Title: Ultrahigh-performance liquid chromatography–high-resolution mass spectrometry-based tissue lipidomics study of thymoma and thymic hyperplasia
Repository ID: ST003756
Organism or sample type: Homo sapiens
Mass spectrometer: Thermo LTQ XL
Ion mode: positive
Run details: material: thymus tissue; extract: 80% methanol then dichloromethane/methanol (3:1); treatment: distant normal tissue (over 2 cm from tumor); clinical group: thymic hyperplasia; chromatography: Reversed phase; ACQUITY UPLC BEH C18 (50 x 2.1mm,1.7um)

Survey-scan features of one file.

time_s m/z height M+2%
56 508.186 4.8e4 -
56 556.439 4.7e4 -
56 973.622 3.9e4 -
56 658.507 1.8e4 -
56 1023.643 1.8e4 -
56 449.361 1.5e4 -
56 746.559 1.1e4 -
56 1031.606 1.0e4 -
56 322.295 9.7e3 -
56 508.338 8.1e3 -
56 546.316 6.2e3 -
57 1007.607 6.4e4 -
57 999.633 5.1e4 -
57 1025.654 2.0e4 -
57 614.481 2.0e4 -
57 702.533 1.5e4 -
57 399.393 1.2e4 -
57 344.315 1.1e4 -
57 931.573 9.3e3 -
57 654.329 9.3e3 -
57 146.165 9.0e3 -
57 1033.621 8.7e3 -
57 1049.654 8.6e3 -
57 526.406 8.1e3 -
57 336.325 8.0e3 -
57 348.288 7.8e3 -
57 399.357 7.1e3 -
57 228.232 5.6e3 -
58 278.248 6.1e4 -
58 424.362 5.6e4 26
58 311.305 4.6e4 -
58 958.594 4.2e4 -
58 282.279 3.5e4 -
58 352.320 2.4e4 -
58 1051.671 1.5e4 -
58 397.377 1.2e4 -
58 504.341 1.1e4 -
58 295.274 1.1e4 -
58 1043.699 9.6e3 -
58 353.352 8.2e3 -
58 130.590 7.8e3 -
58 452.393 7.7e3 -
58 328.284 6.5e3 -
58 124.086 5.5e3 -
58 1059.636 5.2e3 -
58 524.433 4.0e3 -
59 975.637 2.8e4 -
59 570.455 2.7e4 -
59 983.604 1.7e4 -
59 312.325 1.7e4 -
59 481.322 1.3e4 -
59 552.304 1.1e4 -
59 560.308 8.1e3 -
59 344.351 7.7e3 -
59 339.336 7.1e3 -
59 600.285 6.2e3 -
59 1009.622 6.7e4 14
59 1001.654 4.8e4 15
59 380.336 4.6e4 -
59 933.589 1.9e4 -
59 339.289 1.7e4 -
59 408.367 6.5e3 -
59 984.568 4.6e3 -
59 983.564 4.4e3 -
59 805.604 3.8e3 -
60 526.429 3.5e4 -
60 254.248 3.4e4 -
60 550.270 2.5e4 -
60 481.299 1.6e4 -
60 352.295 1.5e4 -
60 120.078 1.2e4 -
60 446.419 1.1e4 -
60 556.337 9.1e3 -
60 522.275 8.3e3 -
60 297.082 6.9e3 -
60 120.065 3.6e3 -
61 438.378 4.6e4 -
61 336.310 4.4e4 -
61 312.362 3.4e4 -
61 322.273 3.4e4 -
61 482.402 3.4e4 -
61 533.501 2.4e4 -
61 384.346 2.1e4 -
61 305.247 2.1e4 -
61 350.304 1.6e4 -
61 337.273 1.4e4 -
61 364.341 9.4e3 -
61 518.261 8.7e3 -
61 462.292 8.7e3 -
61 447.346 6.1e3 -
61 492.402 5.3e3 -
61 106.625 4.5e3 -
61 503.330 3.9e3 -
62 326.377 6.7e4 -
62 480.343 2.1e4 -
62 501.332 1.8e4 -
62 985.621 1.7e4 -
62 369.310 1.6e4 -
62 328.320 1.4e4 -
62 292.284 1.3e4 -
62 409.341 1.2e4 -
62 480.253 9.6e3 -
62 443.332 8.5e3 -
62 462.297 7.8e3 -
62 383.325 7.5e3 -
62 533.428 7.4e3 -
62 920.479 5.7e3 -
62 461.361 5.4e3 -
62 122.125 4.6e3 -
62 134.044 4.3e3 -
63 394.351 3.7e4 -
63 378.299 1.2e4 -
63 437.192 1.0e4 -
63 338.340 5.9e3 -
63 422.383 5.3e3 -
63 760.575 4.5e3 -
63 245.226 4.5e3 -
64 263.237 1.5e4 -
64 583.322 1.3e4 -
64 364.214 1.1e4 -
64 581.499 1.0e4 -
64 650.436 6.4e3 -
64 470.341 5.4e3 -
64 619.496 4.9e3 -
65 554.174 4.4e4 16
65 350.326 4.0e4 -
65 102.091 2.6e4 -
65 482.358 2.1e4 -
65 456.288 1.7e4 -
65 618.359 1.4e4 -
65 601.332 1.2e4 -
65 196.815 1.2e4 -
65 318.218 1.0e4 -
65 246.243 7.5e3 -
65 716.547 7.1e3 -
65 307.226 6.9e3 -
65 510.353 6.8e3 -
65 442.345 6.5e3 -
65 388.392 6.2e3 -
65 661.542 5.1e3 -
65 501.277 4.3e3 -
66 532.337 2.6e4 -
66 280.257 1.3e4 -
66 371.362 1.3e4 -
66 628.496 1.1e4 -
66 676.563 1.1e4 -
66 438.296 1.0e4 -
66 582.204 9.2e3 -
66 672.523 8.6e3 -
66 428.371 8.5e3 -
66 808.566 7.1e3 -
66 408.292 6.7e3 -
66 733.514 6.5e3 -
66 488.392 6.4e3 -
66 546.398 6.2e3 -
66 378.356 5.4e3 -
66 396.231 3.9e3 -
66 370.366 3.9e3 -
66 382.439 3.7e3 -
67 115.122 6.9e4 -
67 508.374 1.6e4 -
67 354.336 1.6e4 -
67 234.221 1.0e4 -
67 689.488 7.2e3 -
67 292.263 6.9e3 -
67 235.180 5.9e3 -
67 711.504 5.4e3 -
67 464.312 5.4e3 -
67 256.175 4.8e3 -
67 457.373 3.7e3 -
67 276.215 3.6e3 -
68 584.470 1.6e4 -
68 328.295 1.0e4 -
68 399.393 9.6e3 -
68 530.345 5.5e3 -
68 223.148 5.1e3 -
68 265.008 4.3e3 -
68 109.075 3.7e3 -
69 311.013 4.4e4 -
69 436.341 4.2e4 -
69 145.169 3.9e4 -
69 270.315 3.6e4 -
69 399.368 3.6e4 -
69 130.158 3.4e4 -
69 186.043 3.4e4 -
69 167.012 3.2e4 -
69 139.122 3.0e4 -
69 558.353 2.1e4 -
69 116.143 2.0e4 -
69 184.180 1.9e4 -
69 125.107 1.5e4 -
69 645.463 1.4e4 -
69 429.404 1.4e4 -
69 667.476 8.9e3 -
69 157.133 8.1e3 -
69 324.216 5.1e3 -
69 313.284 5.0e3 -
69 151.096 5.0e3 -
69 156.149 4.5e3 -
69 343.331 4.4e3 -
69 134.986 4.3e3 -
69 141.113 3.9e3 -
70 250.956 2.6e4 -
70 535.517 2.1e4 -
70 496.419 1.9e4 -
70 623.449 1.8e4 -
70 540.445 1.7e4 -
70 452.393 1.7e4 -
70 601.436 1.5e4 -
70 116.106 1.4e4 -
70 143.154 9.2e3 -
70 182.165 5.5e3 -
71 408.367 1.2e4 -
71 422.345 8.8e3 -
71 579.925 7.2e3 -
71 432.287 6.7e3 -
71 375.365 3.6e3 -
72 511.518 6.4e4 -
72 506.419 3.9e4 -
72 376.292 2.6e4 -
72 372.345 7.6e3 -
72 557.412 6.6e3 -
72 392.266 5.6e3 -
73 326.305 5.7e4 -
73 561.534 3.8e4 -
73 273.290 1.5e4 -
73 339.336 1.2e4 -
73 274.267 1.1e4 -
73 597.512 1.0e4 -
73 425.372 9.2e3 -
73 522.413 7.8e3 -
73 447.345 5.5e3 -
73 310.309 4.8e3 -
74 448.184 4.2e4 11
74 230.248 3.6e4 -
74 710.568 2.7e4 -
74 371.100 2.2e4 -
74 652.563 1.6e4 -
74 282.268 1.6e4 -
74 438.239 1.1e4 -
74 398.434 7.0e3 -
74 319.303 6.6e3 -
74 373.096 6.2e3 -
74 1001.653 6.2e3 -
74 362.325 5.0e3 -
74 348.286 4.7e3 -
74 453.396 4.6e3 -
74 386.398 4.6e3 -
74 315.309 4.4e3 -
74 423.429 4.2e3 -
74 462.392 4.1e3 -
75 996.759 2.8e4 -
75 366.230 2.6e4 -
75 679.517 2.3e4 -
75 715.487 1.7e4 -
75 196.818 1.6e4 -
75 550.385 1.4e4 -
75 651.522 1.4e4 -
75 648.504 1.2e4 -
75 813.496 1.1e4 -
75 532.225 1.0e4 -
75 693.570 8.5e3 -
75 928.772 7.7e3 -
75 785.502 7.5e3 -
75 429.169 6.4e3 -
75 1052.763 6.3e3 -
75 410.244 6.0e3 -
75 398.246 5.7e3 -
75 248.237 5.6e3 -
75 290.268 5.2e3 -
75 912.798 5.0e3 -
75 431.157 5.0e3 -
75 479.304 4.9e3 -
75 618.002 4.8e3 -
75 965.626 4.4e3 -
75 428.408 4.2e3 -
75 274.259 4.1e3 -
75 504.230 4.1e3 -
75 196.736 3.7e3 -
75 502.312 3.6e3 -
76 320.234 3.6e4 -
76 458.304 2.0e4 -
76 647.501 1.7e4 -
76 564.573 1.4e4 -
76 354.299 1.3e4 -
76 918.742 1.3e4 36
76 723.157 1.1e4 -
76 562.537 1.0e4 -
76 453.165 9.9e3 -
76 140.889 7.2e3 -
76 1008.736 7.0e3 -
76 1031.778 6.8e3 -
76 938.571 6.3e3 -
76 707.621 6.0e3 -
76 637.472 5.9e3 -
76 128.070 4.8e3 -
76 413.321 3.8e3 -
77 437.192 1.6e4 -
77 963.789 1.2e4 -
77 472.355 8.0e3 -
77 964.711 7.5e3 -
77 504.297 7.1e3 -
77 411.357 6.6e3 -
77 101.977 6.5e3 -
77 391.305 6.1e3 -
77 619.610 5.5e3 -
77 397.341 5.5e3 -
77 437.372 5.1e3 -
77 198.694 4.0e3 -
77 417.320 3.9e3 -
78 105.042 4.3e4 -
78 380.315 2.0e4 -
78 686.571 2.0e4 -
78 863.792 1.5e4 -
78 563.599 1.0e4 -
78 282.296 1.0e4 -
78 198.705 9.6e3 -
78 444.361 8.6e3 -
78 563.493 8.3e3 -
78 122.080 8.1e3 -
78 535.356 7.1e3 -
78 282.301 7.1e3 -
78 406.328 6.3e3 -
78 959.606 6.1e3 -
78 636.512 5.8e3 -
78 696.506 5.0e3 -
78 258.279 4.9e3 -
78 798.486 4.5e3 -
78 116.081 3.9e3 -
78 241.414 3.7e3 -
79 244.190 6.5e4 -
79 408.307 3.7e4 -
79 682.517 3.7e4 -
79 353.265 2.9e4 -
79 691.526 2.8e4 -
79 966.787 1.8e4 28
79 634.535 1.3e4 -
79 723.658 9.2e3 -
79 401.246 8.8e3 -
79 667.595 8.7e3 -
79 920.684 8.4e3 -
79 386.325 8.3e3 -
79 148.060 8.2e3 -
79 913.751 7.5e3 -
79 685.573 5.0e3 -
79 1051.761 4.7e3 -
79 367.233 3.8e3 -
79 607.023 3.8e3 -
80 228.196 5.9e4 -
80 1198.023 4.0e4 -
80 340.393 2.2e4 -
80 563.535 2.0e4 -
80 685.517 1.6e4 -
80 707.499 1.4e4 -
80 916.751 1.4e4 -
80 415.235 9.0e3 -
80 461.303 8.0e3 -
80 690.528 7.3e3 -
80 424.281 5.9e3 -
80 274.269 5.4e3 -
80 619.161 4.9e3 -
80 283.277 4.8e3 -
80 1047.737 4.6e3 -
80 236.167 4.4e3 -
80 491.373 3.6e3 -
81 296.294 2.7e4 -
81 534.353 2.1e4 -
81 282.284 1.8e4 -
81 196.815 1.5e4 -
81 348.310 1.4e4 -
81 476.275 1.3e4 -
81 589.564 1.3e4 -
81 294.279 1.3e4 -
81 370.276 1.3e4 -
81 198.703 8.9e3 -
81 364.341 6.6e3 -
81 770.489 4.4e3 -
81 325.320 3.7e3 -
82 431.382 9.0e3 -
82 876.658 8.8e3 -
82 122.096 6.5e3 -
82 546.434 4.4e3 -
82 320.315 3.8e3 -
83 308.294 1.4e4 -
83 316.308 7.7e3 -
83 459.307 4.3e3 -
83 101.078 3.7e3 -
84 832.632 7.6e3 -
85 788.606 8.1e3 -
86 628.192 2.6e4 26
86 678.467 5.6e3 -
86 813.569 5.6e3 -
86 792.059 5.2e3 -
86 205.074 3.6e3 -
87 656.223 8.3e3 -
88 558.435 2.1e4 -
88 744.581 9.4e3 -
88 769.543 8.0e3 -
88 391.403 6.9e3 -
88 510.389 6.3e3 -
